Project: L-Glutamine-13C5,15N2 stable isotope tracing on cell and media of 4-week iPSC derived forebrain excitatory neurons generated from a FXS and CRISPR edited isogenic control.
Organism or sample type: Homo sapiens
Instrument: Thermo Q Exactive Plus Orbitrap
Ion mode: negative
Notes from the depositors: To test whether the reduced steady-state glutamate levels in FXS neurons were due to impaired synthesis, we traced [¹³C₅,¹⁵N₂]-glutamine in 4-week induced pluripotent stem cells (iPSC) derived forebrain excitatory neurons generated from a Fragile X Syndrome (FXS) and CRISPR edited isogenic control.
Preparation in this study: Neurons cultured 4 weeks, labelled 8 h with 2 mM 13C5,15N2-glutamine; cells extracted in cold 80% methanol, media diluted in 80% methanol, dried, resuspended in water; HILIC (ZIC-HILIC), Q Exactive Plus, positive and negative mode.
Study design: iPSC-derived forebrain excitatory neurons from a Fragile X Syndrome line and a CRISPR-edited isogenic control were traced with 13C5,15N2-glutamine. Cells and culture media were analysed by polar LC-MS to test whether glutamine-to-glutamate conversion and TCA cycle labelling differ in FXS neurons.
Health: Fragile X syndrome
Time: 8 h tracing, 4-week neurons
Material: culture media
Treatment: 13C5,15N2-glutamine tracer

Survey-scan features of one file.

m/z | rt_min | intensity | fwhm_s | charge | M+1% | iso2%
450.129 | 8.18 | 1.5e5 | 13 | - | - | -
106.048 | 8.18 | 1.4e5 | 9 | - | - | -
492.196 | 8.18 | 1.3e5 | 11 | - | - | -
235.074 | 8.18 | 1.3e5 | 10 | - | - | -
103.047 | 8.18 | 1.3e5 | 21 | - | - | -
487.179 | 8.19 | 5.3e5 | 11 | - | - | -
493.192 | 8.21 | 5.9e5 | 10 | - | - | -
488.176 | 8.21 | 5.3e5 | 11 | 1 | 31 | 22
129.031 | 8.21 | 5.2e5 | 16 | - | - | -
156.066 | 8.21 | 1.5e5 | 21 | - | - | -
231.062 | 8.23 | 5.2e5 | 17 | - | - | -
562.218 | 8.23 | 2.3e5 | 13 | 1 | 30 | -
326.038 | 8.23 | 2.2e5 | 21 | - | - | -
98.966 | 8.23 | 1.3e5 | 18 | - | - | -
404.105 | 8.23 | 5.8e5 | 11 | 1 | 16 | 4
496.179 | 8.23 | 1.4e5 | 13 | 1 | 21 | -
115.075 | 8.25 | 5.9e5 | 74 | - | - | -
193.035 | 8.25 | 2.7e5 | 23 | - | - | -
188.065 | 8.25 | 1.4e5 | 10 | - | - | -
192.063 | 8.28 | 2.0e5 | 11 | - | - | -
189.053 | 8.30 | 9.5e5 | 14 | 1 | 18 | -
191.066 | 8.30 | 6.6e5 | 14 | - | - | -
144.066 | 8.30 | 5.9e5 | 16 | - | - | -
194.070 | 8.30 | 5.2e5 | 14 | - | - | -
170.045 | 8.30 | 4.1e5 | 18 | - | - | -
530.174 | 8.30 | 3.3e5 | 7 | 1 | 33 | 11
503.162 | 8.30 | 2.8e5 | 7 | 1 | 22 | 7
265.020 | 8.30 | 2.4e5 | 11 | - | - | -
117.055 | 8.30 | 1.5e5 | 11 | - | - | -
670.176 | 8.30 | 1.3e5 | 11 | 1 | 43 | 20
204.051 | 8.32 | 1.2e5 | 18 | - | - | -
94.003 | 8.35 | 4.0e5 | 11 | - | - | -
135.019 | 8.35 | 2.5e5 | 26 | - | - | -
488.163 | 8.35 | 1.8e5 | 9 | - | - | -
97.003 | 8.35 | 1.3e5 | 14 | - | - | -
261.073 | 8.37 | 5.7e5 | 10 | 1 | 11 | -
117.020 | 8.37 | 3.4e5 | 11 | - | - | -
143.035 | 8.37 | 2.2e5 | 16 | - | - | -
265.084 | 8.37 | 1.5e5 | 16 | - | - | -
102.018 | 8.37 | 1.5e5 | 51 | - | - | -
100.984 | 8.37 | 1.4e5 | 21 | - | - | -
215.057 | 8.37 | 1.3e5 | 6 | - | - | -
234.100 | 8.37 | 1.3e5 | 6 | - | - | -
231.088 | 8.37 | 1.2e5 | 4 | - | - | -
252.090 | 8.37 | 1.2e5 | 4 | - | - | -
268.095 | 8.37 | 1.2e5 | 4 | - | - | -
256.096 | 8.37 | 1.2e5 | 7 | - | - | -
516.158 | 8.38 | 2.0e5 | 9 | 1 | 22 | 8
185.154 | 8.40 | 1.3e5 | 24 | - | - | -
635.144 | 8.40 | 1.2e5 | 10 | 1 | 58 | 25
150.066 | 8.42 | 9.1e5 | 23 | - | - | -
328.059 | 8.42 | 5.1e5 | 12 | 1 | 13 | 3
310.084 | 8.42 | 4.3e5 | 11 | - | - | -
225.089 | 8.42 | 3.6e5 | 3 | - | - | -
272.089 | 8.42 | 2.8e5 | 11 | 1 | 15 | -
150.058 | 8.42 | 2.6e5 | 6 | - | - | -
152.001 | 8.42 | 2.0e5 | 11 | - | - | -
267.100 | 8.42 | 1.6e5 | 3 | - | - | -
168.027 | 8.44 | 1.7e5 | 17 | - | - | -
313.088 | 8.44 | 1.4e5 | 10 | - | - | -
158.081 | 8.44 | 1.3e5 | 21 | - | - | -
78.958 | 8.47 | 7.2e5 | 6 | - | - | -
174.113 | 8.47 | 3.2e5 | 9 | - | - | -
174.028 | 8.47 | 2.0e5 | 6 | - | - | -
343.076 | 8.47 | 1.4e5 | 11 | - | - | -
131.038 | 8.47 | 1.2e5 | 7 | - | - | -
132.041 | 8.49 | 6.2e5 | 7 | - | - | -
174.024 | 8.49 | 5.7e5 | 6 | - | - | -
105.065 | 8.49 | 5.3e5 | 16 | - | - | -
225.089 | 8.49 | 3.7e5 | 3 | - | - | -
237.090 | 8.49 | 2.5e5 | 3 | - | - | -
226.073 | 8.49 | 2.1e5 | 4 | - | - | -
115.015 | 8.49 | 2.0e5 | 7 | - | - | -
243.100 | 8.49 | 2.0e5 | 6 | - | - | -
220.084 | 8.49 | 1.3e5 | 5 | - | - | -
269.116 | 8.49 | 1.2e5 | 4 | - | - | -
103.052 | 8.51 | 7.5e5 | 16 | - | - | -
107.065 | 8.51 | 6.6e5 | 14 | - | - | -
105.059 | 8.51 | 2.1e5 | 16 | - | - | -
174.030 | 8.54 | 6.0e5 | 13 | - | - | -
75.027 | 8.54 | 3.4e5 | 14 | - | - | -
239.105 | 8.54 | 2.2e5 | 7 | - | - | -
264.100 | 8.54 | 1.4e5 | 6 | - | - | -
223.073 | 8.54 | 1.4e5 | 7 | - | - | -
97.044 | 8.54 | 1.3e5 | 8 | - | - | -
227.104 | 8.54 | 1.2e5 | 6 | - | - | -
215.010 | 8.54 | 1.2e5 | 11 | - | - | -
371.071 | 8.54 | 2.4e5 | 14 | 1 | 13 | 6
174.050 | 8.56 | 9.5e5 | 14 | - | - | -
103.058 | 8.56 | 8.1e5 | 16 | - | - | -
173.967 | 8.56 | 6.5e5 | 11 | - | - | -
180.060 | 8.56 | 6.4e5 | 17 | - | - | -
131.037 | 8.56 | 3.9e5 | 7 | - | - | -
136.042 | 8.56 | 3.4e5 | 6 | - | - | -
106.062 | 8.56 | 2.9e5 | 16 | - | - | -
75.020 | 8.56 | 1.8e5 | 11 | - | - | -
153.066 | 8.56 | 1.7e5 | 30 | - | - | -
397.115 | 8.57 | 1.6e5 | 11 | - | - | -
122.984 | 8.58 | 7.7e5 | 7 | - | - | -
157.026 | 8.58 | 1.8e5 | 13 | - | - | -
329.112 | 8.58 | 1.6e5 | 10 | 1 | 11 | -
304.115 | 8.58 | 1.6e5 | 11 | - | - | -
133.060 | 8.61 | 7.2e5 | 17 | - | - | -
95.960 | 8.61 | 6.6e5 | 7 | - | - | -
196.022 | 8.61 | 4.2e5 | 10 | - | - | -
181.057 | 8.61 | 3.7e5 | 16 | - | - | -
134.057 | 8.61 | 3.5e5 | 7 | - | - | -
96.992 | 8.61 | 2.7e5 | 14 | - | - | -
72.008 | 8.61 | 1.9e5 | 24 | - | - | -
118.032 | 8.61 | 1.8e5 | 18 | - | - | -
113.036 | 8.61 | 1.3e5 | 10 | - | - | -
135.031 | 8.63 | 2.8e5 | 10 | - | - | -
157.033 | 8.63 | 2.8e5 | 13 | - | - | -
132.050 | 8.63 | 2.1e5 | 18 | - | - | -
164.071 | 8.63 | 1.9e5 | 157 | - | - | -
243.075 | 8.63 | 1.5e5 | 4 | - | - | -
357.107 | 8.63 | 1.4e5 | 10 | 1 | 8 | 4
138.019 | 8.63 | 1.2e5 | 38 | - | - | -
116.071 | 8.65 | 9.1e5 | 160 | - | - | -
152.011 | 8.65 | 7.1e5 | 13 | - | - | -
89.042 | 8.65 | 3.7e5 | 24 | - | - | -
174.024 | 8.65 | 3.5e5 | 6 | - | - | -
201.078 | 8.65 | 3.3e5 | 8 | - | - | -
185.082 | 8.65 | 3.3e5 | 16 | - | - | -
155.035 | 8.65 | 2.9e5 | 8 | - | - | -
108.039 | 8.65 | 2.8e5 | 10 | - | - | -
169.051 | 8.65 | 2.5e5 | 8 | - | - | -
135.067 | 8.65 | 2.4e5 | 8 | - | - | -
158.072 | 8.65 | 2.3e5 | 8 | - | - | -
116.006 | 8.65 | 2.2e5 | 16 | - | - | -
146.054 | 8.65 | 2.2e5 | 7 | - | - | -
90.046 | 8.65 | 2.1e5 | 16 | - | - | -
176.057 | 8.65 | 1.6e5 | 8 | - | - | -
223.073 | 8.65 | 1.5e5 | 4 | - | - | -
173.965 | 8.68 | 5.5e5 | 10 | - | - | -
146.071 | 8.68 | 4.7e5 | 11 | - | - | -
228.064 | 8.68 | 4.7e5 | 12 | 1 | 12 | -
280.036 | 8.68 | 3.7e5 | 10 | 1 | 14 | -
92.046 | 8.68 | 2.3e5 | 21 | - | - | -
203.093 | 8.68 | 2.3e5 | 8 | - | - | -
144.066 | 8.68 | 1.7e5 | 18 | - | - | -
192.066 | 8.68 | 1.4e5 | 45 | - | - | -
142.050 | 8.70 | 1.0e6 | 14 | - | - | -
212.075 | 8.70 | 1.3e5 | 50 | - | - | -
189.078 | 8.73 | 8.0e5 | 8 | - | - | -
187.062 | 8.73 | 6.5e5 | 11 | - | - | -
177.077 | 8.73 | 6.2e5 | 11 | - | - | -
198.078 | 8.73 | 6.1e5 | 8 | - | - | -
202.073 | 8.73 | 5.8e5 | 8 | - | - | -
144.056 | 8.73 | 5.8e5 | 8 | - | - | -
116.024 | 8.73 | 5.2e5 | 8 | - | - | -
214.073 | 8.73 | 5.0e5 | 7 | - | - | -
216.089 | 8.73 | 4.8e5 | 7 | - | - | -
173.083 | 8.73 | 4.7e5 | 8 | - | - | -
184.062 | 8.73 | 4.3e5 | 8 | - | - | -
158.046 | 8.73 | 3.8e5 | 8 | - | - | -
210.078 | 8.73 | 3.8e5 | 8 | - | - | -
213.089 | 8.73 | 3.7e5 | 7 | - | - | -
174.066 | 8.73 | 3.7e5 | 7 | - | - | -
183.067 | 8.73 | 3.5e5 | 8 | - | - | -
188.057 | 8.73 | 3.4e5 | 8 | - | - | -
228.089 | 8.73 | 3.4e5 | 3 | - | - | -
120.019 | 8.73 | 3.3e5 | 8 | - | - | -
196.062 | 8.73 | 3.2e5 | 7 | - | - | -
178.061 | 8.73 | 3.2e5 | 7 | - | - | -
225.089 | 8.73 | 3.1e5 | 8 | - | - | -
212.094 | 8.73 | 3.1e5 | 8 | - | - | -
200.094 | 8.73 | 3.1e5 | 8 | - | - | -
117.020 | 8.73 | 2.9e5 | 8 | - | - | -
119.060 | 8.73 | 2.8e5 | 14 | - | - | -
138.030 | 8.73 | 2.7e5 | 7 | - | - | -
136.036 | 8.73 | 2.7e5 | 8 | - | - | -
162.078 | 8.73 | 2.6e5 | 7 | - | - | -
151.050 | 8.73 | 2.6e5 | 14 | - | - | -
243.100 | 8.73 | 2.4e5 | 4 | - | - | -
158.036 | 8.73 | 2.3e5 | 14 | - | - | -
174.077 | 8.73 | 2.3e5 | 7 | - | - | -
205.073 | 8.73 | 2.2e5 | 7 | - | - | -
164.082 | 8.73 | 2.2e5 | 13 | - | - | -
199.073 | 8.73 | 2.1e5 | 7 | - | - | -
237.089 | 8.73 | 2.1e5 | 3 | - | - | -
172.051 | 8.73 | 1.9e5 | 7 | - | - | -
230.105 | 8.73 | 1.8e5 | 8 | - | - | -
240.089 | 8.73 | 1.7e5 | 4 | - | - | -
242.105 | 8.73 | 1.7e5 | 4 | - | - | -
117.045 | 8.73 | 1.7e5 | 7 | - | - | -
244.084 | 8.73 | 1.5e5 | 3 | - | - | -
229.084 | 8.73 | 1.5e5 | 8 | - | - | -
232.084 | 8.73 | 1.5e5 | 4 | - | - | -
224.094 | 8.73 | 1.4e5 | 3 | - | - | -
220.084 | 8.73 | 1.3e5 | 3 | - | - | -
218.104 | 8.73 | 1.3e5 | 7 | - | - | -
257.116 | 8.73 | 1.2e5 | 4 | - | - | -
251.105 | 8.73 | 1.2e5 | 4 | - | - | -
134.030 | 8.75 | 9.7e5 | 9 | - | - | -
89.036 | 8.75 | 4.9e5 | 23 | - | - | -
91.049 | 8.75 | 3.9e5 | 21 | - | - | -
90.039 | 8.75 | 1.8e5 | 18 | - | - | -
119.016 | 8.75 | 1.4e5 | 10 | - | - | -
135.033 | 8.77 | 9.5e5 | 14 | - | - | -
135.039 | 8.77 | 5.4e5 | 13 | - | - | -
346.055 | 8.80 | 1.6e5 | 14 | - | - | -
354.073 | 8.80 | 1.5e5 | 11 | 1 | 7 | -
82.028 | 8.82 | 1.0e6 | 4 | - | - | -
123.055 | 8.82 | 8.2e5 | 7 | - | - | -
108.019 | 8.82 | 6.7e5 | 6 | - | - | -
110.035 | 8.82 | 6.6e5 | 6 | - | - | -
149.046 | 8.82 | 6.4e5 | 6 | - | - | -
119.024 | 8.82 | 4.7e5 | 6 | - | - | -
137.035 | 8.82 | 4.2e5 | 6 | - | - | -
190.073 | 8.82 | 4.0e5 | 6 | - | - | -
201.078 | 8.82 | 3.8e5 | 6 | - | - | -
228.089 | 8.82 | 3.7e5 | 3 | - | - | -
166.061 | 8.82 | 3.4e5 | 6 | - | - | -
158.046 | 8.82 | 3.4e5 | 6 | - | - | -
89.013 | 8.82 | 3.2e5 | 6 | - | - | -
123.019 | 8.82 | 3.1e5 | 6 | - | - | -
155.035 | 8.82 | 2.7e5 | 4 | - | - | -
156.056 | 8.82 | 2.7e5 | 6 | - | - | -
132.019 | 8.82 | 2.6e5 | 4 | - | - | -
204.089 | 8.82 | 2.6e5 | 6 | - | - | -
158.035 | 8.82 | 2.6e5 | 6 | - | - | -
203.093 | 8.82 | 2.5e5 | 6 | - | - | -
110.043 | 8.82 | 2.4e5 | 6 | - | - | -
211.073 | 8.82 | 2.3e5 | 4 | - | - | -
146.054 | 8.82 | 2.2e5 | 4 | - | - | -
159.030 | 8.82 | 2.2e5 | 6 | - | - | -
255.100 | 8.82 | 2.0e5 | 3 | - | - | -
230.105 | 8.82 | 2.0e5 | 3 | - | - | -
135.019 | 8.82 | 1.8e5 | 4 | - | - | -
98.035 | 8.82 | 1.8e5 | 6 | - | - | -
176.082 | 8.82 | 1.7e5 | 6 | - | - | -
147.055 | 8.82 | 1.6e5 | 6 | - | - | -
229.084 | 8.82 | 1.6e5 | 3 | - | - | -
226.073 | 8.82 | 1.5e5 | 3 | - | - | -
224.094 | 8.82 | 1.5e5 | 4 | - | - | -
240.089 | 8.82 | 1.4e5 | 3 | - | - | -
251.105 | 8.82 | 1.4e5 | 4 | - | - | -
267.100 | 8.82 | 1.3e5 | 4 | - | - | -
223.073 | 8.82 | 1.3e5 | 3 | - | - | -
232.084 | 8.82 | 1.2e5 | 3 | - | - | -
180.077 | 8.82 | 1.2e5 | 6 | - | - | -
334.126 | 8.87 | 2.8e5 | 11 | 1 | 19 | -
343.020 | 8.87 | 2.1e5 | 9 | 1 | 3 | -
121.028 | 8.92 | 4.5e5 | 30 | - | - | -
248.984 | 8.92 | 2.2e5 | 9 | - | - | -
145.051 | 8.94 | 7.7e5 | 6 | - | - | -
131.035 | 8.94 | 5.5e5 | 6 | - | - | -
259.023 | 8.94 | 2.8e5 | 11 | 1 | 14 | -
107.024 | 8.94 | 2.3e5 | 6 | - | - | -
428.027 | 8.94 | 1.3e5 | 13 | - | - | -
152.046 | 8.96 | 6.7e5 | 13 | - | - | -
150.039 | 8.96 | 3.5e5 | 13 | - | - | -
232.010 | 8.96 | 2.2e5 | 12 | - | - | -
341.005 | 8.96 | 2.0e5 | 8 | - | - | -
487.101 | 8.96 | 2.0e5 | 12 | - | - | -
103.039 | 8.96 | 1.4e5 | 37 | - | - | -
303.032 | 8.96 | 1.2e5 | 10 | 2 | 35 | -
121.032 | 8.99 | 5.8e5 | 12 | - | - | -
118.022 | 8.99 | 3.8e5 | 12 | - | - | -
119.025 | 8.99 | 3.5e5 | 12 | - | - | -
611.079 | 8.99 | 2.3e5 | 10 | 1 | 40 | -
192.017 | 8.99 | 1.6e5 | 12 | - | - | -
177.040 | 8.99 | 1.4e5 | 27 | - | - | -
429.058 | 8.99 | 1.2e5 | 12 | - | - | -
130.022 | 9.01 | 1.3e5 | 19 | - | - | -
203.068 | 9.04 | 2.0e5 | 17 | - | - | -
209.069 | 9.04 | 1.6e5 | 16 | - | - | -
379.029 | 9.04 | 2.9e5 | 8 | - | - | -
258.039 | 9.04 | 2.2e5 | 12 | 1 | 4 | -
398.956 | 9.04 | 2.1e5 | 6 | 1 | 12 | -
361.018 | 9.06 | 8.5e5 | 8 | 1 | 12 | 3
246.968 | 9.06 | 6.3e5 | 11 | - | - | -
324.946 | 9.06 | 3.0e5 | 12 | - | - | -
165.040 | 9.06 | 1.7e5 | 33 | - | - | -
614.139 | 9.06 | 1.5e5 | 13 | 1 | 40 | 16
613.141 | 9.06 | 2.1e5 | 13 | - | - | -
209.030 | 9.08 | 3.7e5 | 17 | - | - | -
136.990 | 9.08 | 1.3e5 | 14 | - | - | -
87.007 | 9.11 | 1.0e6 | 22 | 1 | 4 | -
145.051 | 9.11 | 4.2e5 | 6 | - | - | -
108.019 | 9.11 | 1.3e5 | 7 | - | - | -
190.017 | 9.11 | 1.2e5 | 23 | - | - | -
111.008 | 9.13 | 3.2e5 | 23 | - | - | -
99.007 | 9.13 | 2.1e5 | 25 | - | - | -
172.957 | 9.16 | 3.3e5 | 10 | - | - | -
90.970 | 9.16 | 1.5e5 | 37 | - | - | -
148.023 | 9.18 | 2.9e5 | 9 | - | - | -
160.024 | 9.18 | 2.5e5 | 9 | - | - | -
233.078 | 9.18 | 1.5e5 | 10 | 1 | 14 | -
74.992 | 9.18 | 1.2e5 | 35 | - | - | -
150.030 | 9.21 | 6.2e5 | 9 | - | - | -
105.037 | 9.21 | 2.9e5 | 10 | - | - | -
303.013 | 9.21 | 2.9e5 | 4 | - | - | -
193.035 | 9.21 | 2.2e5 | 10 | - | - | -
217.989 | 9.21 | 1.3e5 | 7 | - | - | -
229.083 | 9.21 | 1.3e5 | 6 | - | - | -
281.031 | 9.23 | 3.0e5 | 6 | - | - | -
275.125 | 9.23 | 2.4e5 | 10 | 1 | 16 | -
150.970 | 9.23 | 1.7e5 | 12 | - | - | -
297.956 | 9.23 | 1.4e5 | 3 | - | - | -
467.092 | 9.23 | 5.8e5 | 12 | 1 | 23 | 6
259.971 | 9.23 | 2.6e5 | 6 | - | - | -
229.012 | 9.25 | 9.4e5 | 9 | 1 | 6 | -
261.029 | 9.25 | 1.6e5 | 6 | - | - | -
170.996 | 9.25 | 1.5e5 | 32 | - | - | -
266.968 | 9.25 | 1.4e5 | 6 | - | - | -
357.948 | 9.25 | 1.3e5 | 7 | - | - | -
90.008 | 9.28 | 5.4e5 | 4 | - | - | -
326.989 | 9.28 | 1.9e5 | 10 | - | - | -
96.959 | 9.28 | 1.7e5 | 7 | - | - | -
297.153 | 9.28 | 1.2e5 | 49 | - | - | -
186.078 | 9.30 | 5.2e5 | 4 | - | - | -
189.077 | 9.30 | 3.7e5 | 4 | - | - | -
173.082 | 9.30 | 2.7e5 | 4 | - | - | -
311.169 | 9.30 | 2.6e5 | 51 | - | - | -
134.071 | 9.30 | 2.4e5 | 4 | - | - | -
108.056 | 9.30 | 2.2e5 | 4 | - | - | -
119.060 | 9.30 | 1.6e5 | 4 | - | - | -
142.015 | 9.30 | 1.3e5 | 9 | - | - | -
229.084 | 9.30 | 1.2e5 | 4 | - | - | -
72.008 | 9.30 | 1.2e5 | 7 | - | - | -
96.937 | 9.33 | 3.9e5 | 7 | - | - | -
141.014 | 9.33 | 2.7e5 | 13 | - | - | -
219.978 | 9.33 | 2.5e5 | 10 | - | - | -
457.889 | 9.33 | 2.0e5 | 11 | - | - | -
176.926 | 9.33 | 1.9e5 | 6 | - | - | -
96.961 | 9.33 | 1.9e5 | 9 | - | - | -
254.913 | 9.35 | 8.9e5 | 12 | - | - | -
103.002 | 9.35 | 3.2e5 | 14 | - | - | -
198.917 | 9.35 | 2.2e5 | 27 | - | - | -
294.928 | 9.35 | 1.6e5 | 10 | - | - | -
136.961 | 9.35 | 1.4e5 | 27 | - | - | -
136.050 | 9.37 | 9.8e5 | 6 | - | - | -
81.044 | 9.37 | 8.3e5 | 10 | - | - | -
174.946 | 9.37 | 8.0e5 | 16 | - | - | -
135.020 | 9.37 | 6.6e5 | 6 | - | - | -
398.886 | 9.37 | 2.9e5 | 13 | - | - | -
531.920 | 9.37 | 1.4e5 | 10 | - | - | -
108.019 | 9.40 | 8.5e5 | 6 | - | - | -
390.901 | 9.40 | 6.6e5 | 24 | - | - | -
172.062 | 9.40 | 6.4e5 | 4 | - | - | -
236.903 | 9.40 | 5.6e5 | 11 | - | - | -
152.995 | 9.40 | 4.6e5 | 14 | - | - | -
213.089 | 9.40 | 3.9e5 | 6 | - | - | -
150.030 | 9.40 | 3.7e5 | 6 | - | - | -
184.062 | 9.40 | 3.7e5 | 6 | - | - | -
158.046 | 9.40 | 3.4e5 | 4 | - | - | -
216.089 | 9.40 | 3.4e5 | 4 | - | - | -
120.019 | 9.40 | 3.4e5 | 7 | - | - | -
123.019 | 9.40 | 2.9e5 | 7 | - | - | -
162.077 | 9.40 | 2.1e5 | 6 | - | - | -
132.019 | 9.40 | 2.0e5 | 7 | - | - | -
191.093 | 9.40 | 1.5e5 | 7 | - | - | -
222.078 | 9.40 | 1.5e5 | 6 | - | - | -
117.045 | 9.40 | 1.5e5 | 6 | - | - | -
280.036 | 9.40 | 1.2e5 | 9 | - | - | -
103.034 | 9.40 | 1.2e5 | 16 | - | - | -
416.843 | 9.40 | 1.2e5 | 17 | - | - | -
226.110 | 9.40 | 1.2e5 | 6 | - | - | -
126.030 | 9.40 | 1.2e5 | 7 | - | - | -
316.869 | 9.40 | 3.2e5 | 17 | 1 | 4 | 3
136.023 | 9.42 | 5.5e5 | 4 | - | - | -
89.013 | 9.42 | 3.2e5 | 9 | - | - | -
135.030 | 9.42 | 3.0e5 | 11 | - | - | -
104.024 | 9.42 | 2.5e5 | 7 | - | - | -
149.035 | 9.42 | 1.8e5 | 11 | - | - | -
140.976 | 9.42 | 1.4e5 | 16 | - | - | -
180.077 | 9.42 | 1.4e5 | 6 | - | - | -
257.045 | 9.42 | 1.4e5 | 5 | - | - | -
238.073 | 9.42 | 1.3e5 | 4 | - | - | -
314.906 | 9.43 | 6.4e5 | 30 | - | - | -
216.928 | 9.44 | 9.6e5 | 30 | - | - | -
96.966 | 9.44 | 9.0e5 | 6 | - | - | -
176.928 | 9.44 | 3.2e5 | 13 | - | - | -
488.878 | 9.44 | 2.6e5 | 20 | - | - | -
132.945 | 9.44 | 1.9e5 | 17 | - | - | -
586.855 | 9.44 | 1.4e5 | 17 | - | - | -
474.813 | 9.44 | 1.2e5 | 13 | - | - | -
74.023 | 9.47 | 8.2e5 | 4 | - | - | -
105.018 | 9.47 | 6.1e5 | 16 | - | - | -
117.009 | 9.47 | 5.1e5 | 7 | - | - | -
333.060 | 9.47 | 4.6e5 | 11 | 1 | 15 | -
78.955 | 9.47 | 4.4e5 | 6 | - | - | -
181.071 | 9.47 | 3.1e5 | 17 | - | - | -
298.859 | 9.47 | 2.1e5 | 17 | - | - | -
104.034 | 9.47 | 2.1e5 | 24 | - | - | -
241.012 | 9.47 | 1.6e5 | 9 | - | - | -
78.981 | 9.47 | 1.4e5 | 11 | - | - | -
152.072 | 9.47 | 1.3e5 | 26 | - | - | -
71.012 | 9.49 | 2.9e5 | 17 | - | - | -
118.950 | 9.49 | 1.8e5 | 32 | - | - | -
119.016 | 9.52 | 7.0e5 | 13 | - | - | -
357.000 | 9.52 | 3.9e5 | 13 | - | - | -
118.013 | 9.52 | 2.3e5 | 11 | - | - | -
274.141 | 9.52 | 1.7e5 | 7 | 1 | 6 | -
412.870 | 9.52 | 1.5e5 | 29 | - | - | -
116.006 | 9.54 | 6.1e5 | 11 | - | - | -
610.801 | 9.54 | 1.8e5 | 21 | 1 | 7 | -
436.828 | 9.54 | 1.7e5 | 26 | - | - | -
